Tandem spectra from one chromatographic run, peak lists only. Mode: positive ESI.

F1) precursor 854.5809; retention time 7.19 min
151.109  1%
177.112  2%
191.102  1%
197.230  2%
199.102  2%
245.134  1%
247.198  1%
263.200  2%
283.169  1%
297.179  1%
365.131  2%
422.331  2%
548.364  1%
810.960  2%
837.498  2%
849.642  2%
850.636  11%
851.484  2%
851.635  4%
852.569  2%
852.649  3%
854.588  100%

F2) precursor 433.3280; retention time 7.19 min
133.084  12%
177.115  12%
199.091  9%
221.138  9%
276.156  15%
306.153  8%
318.192  16%
326.713  10%
327.217  8%
329.186  29%
329.681  10%
402.213  12%
416.301  10%
416.807  12%
417.334  16%
418.333  11%
424.817  100%
425.319  41%
425.818  21%
427.296  79%
427.799  51%
433.328  37%

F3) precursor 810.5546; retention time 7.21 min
153.134  2%
178.114  2%
184.072  2%
197.116  2%
198.228  2%
207.138  2%
221.142  2%
225.130  2%
227.058  3%
337.113  2%
479.825  2%
483.342  3%
568.300  2%
657.419  2%
789.584  4%
791.582  2%
806.611  17%
807.323  2%
807.506  2%
807.615  8%
808.582  2%
810.562  100%

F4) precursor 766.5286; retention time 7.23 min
107.086  2%
167.100  2%
285.274  1%
311.195  2%
422.196  2%
449.298  2%
450.308  2%
581.030  1%
745.554  3%
762.585  9%
763.587  8%
764.600  2%
766.537  100%

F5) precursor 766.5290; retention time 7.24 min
111.045  4%
187.111  5%
206.109  5%
229.149  4%
293.206  5%
333.203  4%
392.361  5%
423.668  5%
449.303  8%
450.309  6%
473.751  4%
481.350  7%
495.581  4%
551.893  4%
682.489  4%
745.560  7%
749.515  5%
762.592  15%
763.518  7%
763.586  7%
764.649  4%
766.538  100%

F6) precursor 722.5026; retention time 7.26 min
126.884  2%
161.095  2%
179.102  2%
197.121  3%
203.137  2%
231.138  2%
243.036  2%
247.095  2%
283.259  3%
286.282  2%
337.108  4%
357.182  2%
381.113  5%
569.827  3%
689.534  2%
702.534  3%
718.565  7%
719.455  6%
719.560  8%
720.449  3%
720.565  6%
722.510  100%

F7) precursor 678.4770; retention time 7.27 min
105.033  2%
213.109  2%
289.177  2%
337.104  22%
338.108  1%
365.134  35%
365.226  2%
366.136  10%
453.343  2%
657.513  2%
674.529  4%
675.446  1%
675.530  5%
676.493  2%
676.805  2%
678.483  100%

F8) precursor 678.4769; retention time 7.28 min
131.074  2%
135.090  2%
187.132  2%
211.131  3%
335.181  3%
337.104  37%
338.105  7%
359.217  3%
365.135  50%
366.141  11%
367.143  4%
413.164  2%
623.424  2%
657.505  2%
661.405  3%
661.466  2%
667.469  2%
674.532  7%
675.416  2%
675.465  3%
675.533  7%
678.483  100%

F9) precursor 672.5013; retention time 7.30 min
105.033  47%
119.084  35%
141.092  50%
163.078  31%
177.111  53%
213.115  33%
245.142  31%
265.161  53%
329.312  31%
364.076  78%
365.142  46%
367.022  32%
493.252  32%
611.469  59%
617.469  47%
637.456  60%
640.911  35%
654.619  32%
655.495  100%
656.500  56%
657.960  37%
664.934  32%

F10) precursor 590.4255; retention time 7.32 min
105.033  2%
105.069  2%
139.110  2%
142.088  2%
155.071  2%
158.107  2%
197.127  2%
209.046  2%
213.161  2%
229.147  2%
233.080  3%
241.194  2%
260.039  2%
261.140  2%
271.165  2%
370.151  2%
411.359  2%
413.340  2%
555.421  3%
570.456  3%
587.484  5%
590.431  100%

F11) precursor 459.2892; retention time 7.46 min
109.028  15%
125.021  15%
127.073  10%
141.167  10%
157.118  10%
177.109  11%
199.023  74%
217.032  100%
218.033  12%
241.166  11%
273.098  56%
283.259  11%
303.196  12%
303.262  10%
312.253  10%
321.208  11%
329.160  44%
385.220  13%
397.351  11%
399.319  13%
444.340  12%
457.350  39%

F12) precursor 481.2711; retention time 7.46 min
105.031  7%
112.089  7%
141.114  12%
153.095  7%
155.111  8%
159.080  7%
185.082  7%
210.121  7%
218.036  8%
221.115  7%
221.137  7%
221.227  10%
251.053  9%
264.168  8%
275.094  7%
283.265  9%
425.327  7%
430.377  7%
475.844  13%
479.235  10%
479.293  10%
481.277  100%

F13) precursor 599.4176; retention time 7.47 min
141.113  15%
147.082  9%
147.115  13%
149.131  14%
177.170  11%
247.204  9%
261.112  12%
309.277  49%
310.283  22%
325.233  10%
365.135  39%
377.193  14%
422.376  9%
427.363  10%
437.238  11%
457.348  9%
563.372  10%
585.406  12%
591.409  12%
596.374  10%
597.408  10%
599.423  100%

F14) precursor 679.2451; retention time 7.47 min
105.071  3%
118.075  3%
119.084  3%
138.089  3%
151.111  4%
161.098  4%
212.126  3%
251.130  3%
269.047  3%
311.260  3%
337.104  44%
338.107  10%
339.116  3%
365.134  100%
366.137  24%
367.145  3%
368.142  3%
394.294  3%
457.346  9%
671.373  3%
677.362  3%
677.433  6%

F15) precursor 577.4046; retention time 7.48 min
133.086  10%
145.099  11%
211.013  7%
283.151  8%
295.228  12%
301.161  7%
309.278  93%
310.281  14%
337.102  25%
365.131  15%
366.138  8%
449.828  7%
496.423  11%
539.397  7%
556.696  7%
568.895  14%
569.404  16%
571.879  15%
575.256  7%
575.386  18%
575.426  9%
577.409  100%

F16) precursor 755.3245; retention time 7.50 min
125.059  7%
141.094  6%
158.102  5%
169.111  5%
175.097  6%
213.126  9%
251.047  8%
252.048  7%
262.257  6%
264.265  6%
283.264  5%
297.168  5%
327.194  10%
365.136  100%
366.138  21%
368.144  7%
437.338  5%
555.346  6%
572.317  6%
740.520  8%
752.498  12%
753.447  8%

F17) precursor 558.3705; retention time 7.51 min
97.101  9%
134.087  9%
144.073  9%
177.113  12%
211.134  11%
309.276  100%
310.283  32%
313.271  9%
393.219  10%
479.395  53%
499.329  11%
523.389  10%
525.665  9%
546.879  34%
547.392  35%
547.887  10%
549.361  14%
555.316  10%
555.400  41%
555.898  47%
556.399  15%
558.378  83%

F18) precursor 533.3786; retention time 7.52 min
121.103  4%
133.084  7%
141.110  6%
153.127  4%
243.160  5%
265.248  4%
309.277  70%
310.283  29%
313.276  5%
452.384  5%
496.383  4%
513.391  7%
514.379  4%
524.873  48%
525.373  18%
525.870  14%
527.347  8%
527.856  9%
528.356  6%
531.328  7%
531.367  8%
533.384  100%

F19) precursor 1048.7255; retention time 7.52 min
107.045  7%
121.100  6%
159.116  6%
177.110  6%
179.148  7%
309.277  74%
310.280  19%
320.155  6%
340.154  6%
341.138  6%
439.340  6%
440.349  6%
503.326  6%
593.358  6%
603.303  6%
604.311  8%
629.766  7%
808.911  6%
1001.503  6%
1029.652  6%
1045.605  7%
1048.730  100%

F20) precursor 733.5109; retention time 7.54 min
95.047  7%
117.091  5%
133.085  11%
144.073  4%
146.090  7%
177.111  9%
213.112  6%
221.161  5%
245.189  4%
267.159  5%
283.178  6%
337.105  5%
365.135  7%
366.136  5%
377.217  5%
407.309  4%
505.322  4%
724.993  6%
725.497  5%
730.535  5%
731.474  13%
733.516  100%

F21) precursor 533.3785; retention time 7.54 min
95.084  15%
109.101  19%
201.150  11%
213.112  11%
251.158  11%
261.153  13%
275.154  16%
309.277  40%
310.283  20%
313.270  21%
314.277  13%
366.253  12%
457.367  12%
513.379  21%
515.328  15%
524.873  36%
525.377  13%
527.348  13%
527.854  16%
531.322  19%
531.364  38%
533.381  100%

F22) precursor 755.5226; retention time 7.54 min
122.079  9%
125.131  10%
131.088  14%
133.085  29%
164.071  9%
199.144  10%
236.801  10%
243.101  11%
245.226  15%
273.067  10%
283.261  66%
284.271  10%
337.110  10%
365.134  100%
366.136  33%
393.346  9%
485.292  10%
721.521  10%
741.478  9%
747.516  13%
752.456  12%
755.526  62%

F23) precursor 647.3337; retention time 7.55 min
97.066  6%
107.006  4%
139.108  5%
142.938  9%
151.153  4%
177.054  4%
185.131  4%
251.203  5%
277.212  4%
313.274  6%
319.113  4%
337.104  19%
338.109  5%
347.247  4%
349.190  6%
366.137  5%
437.296  4%
527.392  22%
528.396  9%
567.379  6%
645.439  9%
647.339  100%

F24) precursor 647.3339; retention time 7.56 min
160.128  4%
175.152  4%
178.132  3%
197.124  3%
199.063  3%
209.157  3%
239.086  6%
240.085  5%
241.072  4%
261.130  4%
265.105  7%
337.102  20%
347.264  4%
365.131  4%
366.139  4%
423.361  4%
456.328  4%
527.392  12%
528.011  4%
528.388  9%
645.424  7%
647.340  100%

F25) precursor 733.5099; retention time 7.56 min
97.066  8%
117.092  8%
124.083  7%
133.085  18%
177.111  29%
227.136  7%
261.242  8%
337.105  9%
345.204  10%
366.199  8%
414.296  8%
421.302  7%
485.347  9%
495.363  10%
570.378  8%
633.460  19%
695.466  9%
729.447  9%
730.567  45%
731.478  16%
731.565  17%
733.520  100%

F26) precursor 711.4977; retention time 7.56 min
133.086  22%
177.111  11%
283.263  40%
284.266  5%
289.175  6%
333.191  5%
357.339  6%
365.136  40%
366.137  37%
367.144  10%
368.144  7%
377.206  6%
417.230  5%
441.307  5%
677.456  5%
690.499  4%
703.501  5%
703.991  4%
708.437  7%
709.338  5%
709.435  8%
711.503  100%

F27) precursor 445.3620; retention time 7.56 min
109.100  17%
121.102  10%
151.072  10%
177.160  10%
187.092  13%
201.166  10%
203.111  11%
233.190  13%
247.245  11%
287.197  21%
299.259  11%
353.300  11%
407.351  10%
409.348  11%
411.327  12%
424.371  11%
427.357  100%
428.359  35%
437.250  10%
443.302  19%
443.341  13%
445.368  45%

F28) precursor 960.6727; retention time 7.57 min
99.082  3%
107.087  3%
109.066  3%
129.070  3%
167.065  3%
265.158  3%
273.254  4%
309.277  57%
310.281  13%
311.287  4%
365.237  3%
366.135  3%
515.319  4%
720.611  3%
943.647  7%
944.661  5%
951.495  3%
957.542  7%
957.605  3%
957.699  3%
958.588  3%
960.683  100%

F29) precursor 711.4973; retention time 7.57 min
123.112  5%
133.087  22%
157.101  5%
209.116  6%
283.263  11%
325.201  5%
365.135  53%
366.138  48%
367.142  14%
507.345  5%
546.396  5%
597.904  5%
628.493  19%
634.459  5%
703.000  10%
703.492  7%
708.335  6%
708.463  8%
709.309  5%
709.459  7%
709.546  6%
711.504  100%

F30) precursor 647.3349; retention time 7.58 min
95.049  8%
109.064  9%
111.075  8%
124.076  8%
133.085  21%
159.123  10%
257.177  8%
313.281  12%
314.273  8%
337.104  37%
338.106  11%
351.171  8%
397.221  8%
433.248  8%
438.990  8%
461.358  12%
527.388  25%
567.448  18%
581.399  9%
644.465  9%
645.397  15%
647.338  100%

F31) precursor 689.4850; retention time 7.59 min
89.061  9%
117.091  8%
133.084  26%
168.104  6%
193.130  6%
289.162  12%
331.169  7%
337.101  14%
365.135  6%
377.220  6%
589.428  33%
590.434  15%
591.449  8%
656.488  6%
669.378  6%
669.511  8%
670.387  6%
680.981  7%
686.546  35%
687.453  9%
687.544  22%
689.491  100%

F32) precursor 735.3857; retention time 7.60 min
147.050  3%
161.131  3%
188.075  3%
203.160  3%
237.071  3%
239.088  5%
265.106  3%
303.155  3%
337.096  3%
407.256  3%
541.328  3%
571.413  3%
615.442  26%
616.446  8%
617.457  5%
633.462  6%
634.456  5%
635.464  7%
655.486  4%
732.455  3%
733.494  5%
735.392  100%

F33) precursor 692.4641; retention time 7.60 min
115.077  11%
117.089  15%
133.088  23%
144.072  11%
177.110  14%
225.159  9%
227.125  12%
262.153  14%
337.102  34%
353.188  10%
395.337  9%
421.239  11%
463.264  14%
612.462  12%
681.489  20%
688.566  12%
689.434  14%
689.492  90%
689.806  10%
689.992  100%
690.366  10%
690.492  24%

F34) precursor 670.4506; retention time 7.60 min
117.092  3%
133.085  14%
175.093  3%
177.112  5%
265.165  3%
313.266  3%
313.306  4%
317.705  3%
365.128  3%
366.131  4%
421.236  3%
427.302  3%
589.429  20%
590.435  8%
614.355  3%
658.963  8%
659.468  6%
659.970  3%
667.477  100%
667.979  82%
668.481  44%
670.456  62%

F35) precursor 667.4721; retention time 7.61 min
133.086  9%
265.168  5%
309.175  3%
325.196  14%
365.132  13%
377.225  5%
393.225  5%
457.315  3%
471.330  4%
478.345  3%
567.451  7%
584.469  10%
585.474  6%
589.426  27%
590.432  6%
616.456  4%
653.464  6%
659.464  6%
659.965  5%
663.462  3%
665.427  5%
667.476  100%

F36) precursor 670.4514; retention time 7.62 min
107.083  11%
126.168  8%
133.087  23%
155.099  8%
163.073  10%
211.174  8%
221.135  8%
287.245  8%
365.133  12%
399.192  9%
425.343  9%
513.340  13%
589.428  47%
591.437  10%
653.464  8%
658.963  10%
659.473  9%
666.961  9%
667.479  100%
667.978  58%
668.479  54%
670.456  43%

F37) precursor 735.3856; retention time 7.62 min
134.105  5%
239.080  6%
243.111  5%
309.243  5%
321.173  6%
337.104  10%
366.138  5%
391.272  6%
447.243  5%
615.442  20%
616.448  6%
633.456  8%
634.461  5%
635.463  5%
636.466  6%
696.537  7%
717.515  5%
722.448  5%
731.447  6%
731.489  6%
733.479  16%
735.391  100%

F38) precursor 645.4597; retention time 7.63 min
103.072  4%
133.085  8%
155.106  4%
173.066  4%
177.109  5%
365.131  4%
383.204  5%
427.346  4%
456.362  4%
607.425  6%
614.929  6%
617.407  4%
625.434  9%
627.429  6%
636.952  7%
637.949  5%
639.933  4%
642.445  6%
642.510  11%
643.425  12%
643.504  8%
645.462  100%

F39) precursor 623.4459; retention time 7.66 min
133.084  6%
149.094  5%
157.083  4%
161.095  5%
184.074  17%
223.130  6%
311.217  5%
331.212  5%
337.106  6%
461.324  4%
585.986  4%
592.933  6%
593.416  6%
603.422  5%
608.432  5%
614.939  11%
615.444  12%
620.366  6%
620.417  5%
620.462  9%
621.394  13%
623.453  100%

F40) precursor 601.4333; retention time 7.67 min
89.087  18%
133.127  59%
141.158  20%
177.169  21%
221.207  10%
261.191  19%
333.292  10%
334.299  18%
365.253  37%
366.255  10%
563.574  10%
565.611  9%
581.597  17%
593.109  100%
593.618  50%
594.117  24%
594.618  20%
595.592  21%
596.096  9%
597.096  10%
598.680  31%
599.635  14%

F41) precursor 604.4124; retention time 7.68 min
133.127  24%
144.129  9%
195.167  10%
199.157  9%
261.190  9%
275.244  10%
291.249  8%
365.250  64%
366.254  11%
377.347  7%
387.374  7%
404.361  7%
481.448  11%
573.563  7%
593.107  20%
593.613  10%
594.120  10%
595.598  11%
596.087  12%
601.629  99%
602.131  100%
602.632  51%

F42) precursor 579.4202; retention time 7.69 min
133.170  44%
134.173  12%
144.169  9%
177.221  15%
221.276  14%
333.396  12%
337.318  12%
377.455  19%
459.077  15%
463.541  10%
549.243  11%
561.744  9%
562.752  8%
569.687  9%
571.272  100%
571.772  46%
572.276  21%
572.790  14%
573.753  33%
574.259  34%
574.747  16%
577.749  11%

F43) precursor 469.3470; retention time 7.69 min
95.110  17%
111.150  31%
116.153  17%
129.170  17%
133.172  30%
141.103  15%
157.184  56%
158.194  21%
159.134  16%
169.187  16%
175.208  38%
178.211  15%
213.248  60%
214.257  18%
239.297  41%
247.239  17%
281.250  16%
289.362  16%
324.339  19%
410.938  16%
449.667  100%
451.680  21%

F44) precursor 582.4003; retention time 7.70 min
133.170  17%
177.222  10%
310.388  6%
377.464  6%
459.087  9%
539.512  6%
543.627  7%
547.739  8%
549.759  8%
567.805  9%
571.275  21%
571.773  29%
572.276  14%
572.782  7%
573.757  6%
574.256  8%
574.752  8%
576.302  6%
579.501  6%
579.792  86%
580.293  100%
580.798  51%

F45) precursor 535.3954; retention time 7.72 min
102.068  2%
133.086  8%
177.115  4%
221.139  2%
300.224  3%
313.305  2%
314.314  2%
414.766  2%
415.264  2%
493.327  3%
518.884  2%
519.377  2%
526.887  44%
527.388  26%
527.890  7%
528.389  3%
529.362  15%
529.866  6%
530.367  2%
530.867  2%
533.375  2%
535.400  100%

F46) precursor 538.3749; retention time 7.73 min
124.080  9%
133.086  13%
177.110  10%
221.136  8%
225.256  7%
265.168  6%
377.213  7%
406.245  5%
414.766  10%
518.356  5%
518.872  6%
526.889  43%
527.388  40%
527.887  25%
529.361  26%
529.864  20%
530.366  8%
535.399  72%
535.901  100%
536.403  40%
536.584  6%
538.378  92%

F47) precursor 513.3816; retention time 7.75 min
125.133  5%
151.072  6%
177.107  6%
221.134  6%
231.121  8%
232.126  5%
243.123  5%
245.139  6%
313.275  17%
393.249  5%
481.350  13%
482.369  6%
493.349  6%
499.359  9%
504.872  68%
505.372  38%
505.876  13%
507.348  23%
507.856  15%
510.348  5%
511.337  6%
513.385  100%

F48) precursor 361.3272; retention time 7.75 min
98.044  2%
104.914  2%
105.034  52%
106.037  6%
127.000  2%
131.083  2%
133.085  8%
151.094  8%
153.107  2%
155.175  2%
163.075  100%
164.077  21%
165.081  3%
200.139  2%
223.037  2%
247.164  2%
251.877  2%
259.180  3%
325.204  2%
327.233  3%
339.211  3%
341.303  4%

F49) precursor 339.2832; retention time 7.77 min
97.101  3%
105.034  7%
105.069  3%
109.101  4%
123.118  3%
125.130  3%
135.118  3%
138.981  4%
151.116  3%
152.994  3%
163.077  5%
181.082  2%
227.196  3%
232.182  2%
254.154  3%
301.151  2%
303.297  3%
304.315  2%
307.264  2%
337.104  100%
337.242  3%
339.287  36%

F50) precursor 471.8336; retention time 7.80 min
177.112  18%
188.103  15%
213.164  23%
230.155  13%
243.152  10%
340.218  10%
351.199  33%
351.698  11%
409.346  14%
437.238  11%
452.331  10%
455.368  10%
460.848  96%
461.345  27%
461.847  26%
462.352  14%
463.324  100%
463.824  42%
464.828  13%
469.361  66%
469.865  16%
471.837  66%

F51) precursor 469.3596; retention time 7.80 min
102.069  10%
109.104  8%
133.090  11%
203.141  7%
221.141  7%
313.313  7%
340.214  13%
351.199  12%
351.698  8%
409.347  7%
452.333  10%
460.847  83%
461.016  7%
461.347  30%
461.848  25%
462.348  16%
463.324  57%
463.823  30%
464.328  18%
467.309  12%
467.342  10%
469.360  100%

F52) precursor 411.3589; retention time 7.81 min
105.069  3%
109.100  3%
110.103  3%
117.077  3%
120.087  3%
121.104  3%
135.111  3%
143.086  3%
155.057  3%
159.098  3%
159.118  3%
161.128  3%
186.100  3%
187.111  3%
213.158  3%
232.210  3%
249.165  3%
250.073  3%
393.352  3%
394.361  3%
396.417  5%
411.361  100%

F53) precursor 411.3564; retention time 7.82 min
95.085  6%
107.051  5%
111.119  3%
115.051  4%
121.100  4%
129.088  3%
133.062  3%
133.087  4%
145.101  4%
148.081  3%
155.106  3%
181.111  3%
183.107  3%
211.148  3%
213.157  4%
245.205  4%
338.232  3%
374.305  4%
376.274  5%
396.416  5%
409.235  3%
411.360  100%

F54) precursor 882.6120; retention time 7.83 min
102.069  5%
121.100  6%
167.108  5%
189.164  6%
221.147  7%
245.061  5%
263.048  6%
265.155  5%
288.233  5%
342.211  6%
391.193  5%
391.287  6%
403.205  5%
493.279  6%
537.368  6%
862.393  5%
864.438  6%
878.668  21%
879.576  9%
879.662  9%
880.667  10%
882.617  100%

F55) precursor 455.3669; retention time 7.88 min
98.999  5%
109.101  10%
112.087  6%
115.114  11%
121.100  5%
123.044  5%
125.059  5%
125.095  5%
126.094  5%
142.093  5%
199.134  5%
226.071  5%
234.189  5%
239.232  6%
253.192  5%
284.067  6%
361.330  36%
411.372  5%
413.315  5%
436.353  8%
439.349  6%
455.372  100%

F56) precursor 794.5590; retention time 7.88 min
99.082  13%
133.094  10%
151.111  10%
195.106  11%
247.151  12%
265.171  11%
305.218  11%
313.189  13%
313.270  11%
365.137  17%
416.217  11%
428.280  12%
449.320  93%
450.327  26%
499.263  12%
679.595  11%
764.171  11%
790.515  14%
790.621  20%
791.536  14%
791.609  11%
794.566  100%

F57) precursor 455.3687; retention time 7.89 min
115.075  5%
117.090  5%
123.116  7%
125.063  6%
125.097  6%
133.092  5%
141.113  5%
151.096  15%
157.123  5%
167.108  5%
193.197  5%
199.132  7%
221.221  5%
239.240  8%
313.268  11%
361.328  30%
378.355  5%
405.409  5%
411.371  7%
452.372  7%
453.329  7%
455.373  100%

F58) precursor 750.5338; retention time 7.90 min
117.092  7%
121.099  4%
141.092  4%
173.150  6%
194.082  4%
194.110  4%
198.038  4%
209.137  4%
337.105  6%
339.107  4%
355.238  4%
365.138  5%
411.214  4%
421.357  6%
725.985  4%
729.578  7%
746.585  14%
747.472  7%
747.588  13%
748.534  6%
748.597  4%
750.541  100%

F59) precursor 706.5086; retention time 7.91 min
141.111  2%
163.071  3%
172.116  2%
191.108  2%
199.121  2%
211.143  2%
233.180  2%
288.220  2%
365.136  75%
366.137  14%
367.144  3%
377.329  2%
406.222  2%
461.309  2%
487.344  2%
685.532  2%
686.534  3%
702.554  7%
703.464  2%
703.559  6%
704.582  2%
706.515  100%

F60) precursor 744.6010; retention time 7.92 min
133.089  44%
135.116  39%
138.097  41%
142.997  38%
151.072  39%
169.121  41%
173.152  100%
263.210  46%
272.190  41%
298.740  39%
309.283  49%
337.105  46%
400.250  43%
457.352  39%
475.258  43%
492.771  46%
503.301  56%
550.106  41%
574.435  41%
727.553  70%
741.029  39%
742.442  48%

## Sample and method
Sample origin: Homo sapiens
Instrument: maXis
Material: skin swab
Title: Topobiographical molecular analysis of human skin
